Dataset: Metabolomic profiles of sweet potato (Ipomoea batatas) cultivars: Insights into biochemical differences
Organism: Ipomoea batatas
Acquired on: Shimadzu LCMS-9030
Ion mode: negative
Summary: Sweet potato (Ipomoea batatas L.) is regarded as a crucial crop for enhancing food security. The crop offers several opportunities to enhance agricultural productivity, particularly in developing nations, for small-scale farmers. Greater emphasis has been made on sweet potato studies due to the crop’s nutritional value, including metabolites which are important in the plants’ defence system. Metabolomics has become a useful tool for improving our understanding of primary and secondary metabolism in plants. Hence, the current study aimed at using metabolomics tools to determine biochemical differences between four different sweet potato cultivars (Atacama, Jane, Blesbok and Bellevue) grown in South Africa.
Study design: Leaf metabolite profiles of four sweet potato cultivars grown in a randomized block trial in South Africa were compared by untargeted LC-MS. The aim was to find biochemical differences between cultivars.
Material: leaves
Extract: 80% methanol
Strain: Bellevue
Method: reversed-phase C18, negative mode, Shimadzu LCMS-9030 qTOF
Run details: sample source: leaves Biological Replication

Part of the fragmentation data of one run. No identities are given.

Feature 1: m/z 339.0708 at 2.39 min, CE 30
mz: [177.019]
int: [1000]

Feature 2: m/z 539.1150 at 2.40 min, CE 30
mz: [383.101,161.024,251.056]
int: [1000,863,477]

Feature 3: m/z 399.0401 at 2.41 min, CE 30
mz: [153.020]
int: [1000]

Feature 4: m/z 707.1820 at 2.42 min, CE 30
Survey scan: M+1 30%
mz: [707.184,191.056]
int: [1000,362]

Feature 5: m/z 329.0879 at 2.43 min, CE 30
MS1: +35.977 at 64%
mz: [167.034]
int: [1000]

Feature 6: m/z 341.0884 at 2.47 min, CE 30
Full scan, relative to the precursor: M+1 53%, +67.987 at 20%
mz: [135.044,161.021]
int: [1000,196]

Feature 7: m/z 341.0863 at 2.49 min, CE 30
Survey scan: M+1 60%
mz: [135.045,134.038]
int: [1000,343]

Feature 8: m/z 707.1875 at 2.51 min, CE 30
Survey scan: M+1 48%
mz: [707.183,191.056]
int: [1000,436]

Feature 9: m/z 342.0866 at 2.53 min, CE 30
mz: [134.048]
int: [1000]

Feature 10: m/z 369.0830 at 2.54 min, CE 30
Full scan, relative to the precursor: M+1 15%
mz: [207.051]
int: [1000]

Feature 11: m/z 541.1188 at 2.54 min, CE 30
mz: [383.101,179.036]
int: [1000,515]

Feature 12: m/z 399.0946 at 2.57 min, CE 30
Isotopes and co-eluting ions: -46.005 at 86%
mz: [135.044]
int: [1000]

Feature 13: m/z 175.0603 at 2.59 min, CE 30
mz: [120.455]
int: [1000]

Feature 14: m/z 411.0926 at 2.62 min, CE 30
mz: [203.030]
int: [1000]

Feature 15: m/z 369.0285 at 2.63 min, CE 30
mz: [207.050,129.017]
int: [1000,252]

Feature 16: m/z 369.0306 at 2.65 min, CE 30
mz: [207.053]
int: [1000]

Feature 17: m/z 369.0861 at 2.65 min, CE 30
mz: [207.051]
int: [1000]

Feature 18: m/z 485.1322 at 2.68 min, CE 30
mz: [445.820]
int: [1000]

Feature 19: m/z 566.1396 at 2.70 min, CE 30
mz: [383.096,281.068]
int: [1000,334]

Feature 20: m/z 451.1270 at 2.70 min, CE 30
mz: [245.082,227.074,352.003,328.236]
int: [1000,388,235,220]

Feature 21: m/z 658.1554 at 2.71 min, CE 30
mz: [191.056,192.995]
int: [1000,493]

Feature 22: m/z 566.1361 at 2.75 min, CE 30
mz: [383.099]
int: [1000]

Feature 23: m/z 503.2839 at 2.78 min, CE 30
mz: [383.099,161.024,179.035,281.066,251.055,221.047,135.044,133.029]
int: [1000,992,346,264,151,116,96,70]

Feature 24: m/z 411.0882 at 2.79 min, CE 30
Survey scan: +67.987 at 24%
mz: [203.032,181.051]
int: [1000,421]

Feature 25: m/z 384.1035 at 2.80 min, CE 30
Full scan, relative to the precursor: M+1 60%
mz: [168.801]
int: [1000]

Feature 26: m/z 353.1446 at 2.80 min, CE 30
mz: [191.055,135.044]
int: [1000,397]

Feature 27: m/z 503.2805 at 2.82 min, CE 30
mz: [161.024,383.099,179.035,281.066,221.046,251.057,135.044,341.088]
int: [1000,900,296,198,151,132,61,49]

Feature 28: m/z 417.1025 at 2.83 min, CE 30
mz: [152.011]
int: [1000]

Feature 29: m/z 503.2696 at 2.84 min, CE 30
mz: [161.024,383.099,179.034,281.067,251.058,221.046,135.044,323.077,383.220]
int: [1000,969,339,185,177,124,81,46,46]

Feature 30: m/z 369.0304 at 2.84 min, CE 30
mz: [207.051]
int: [1000]
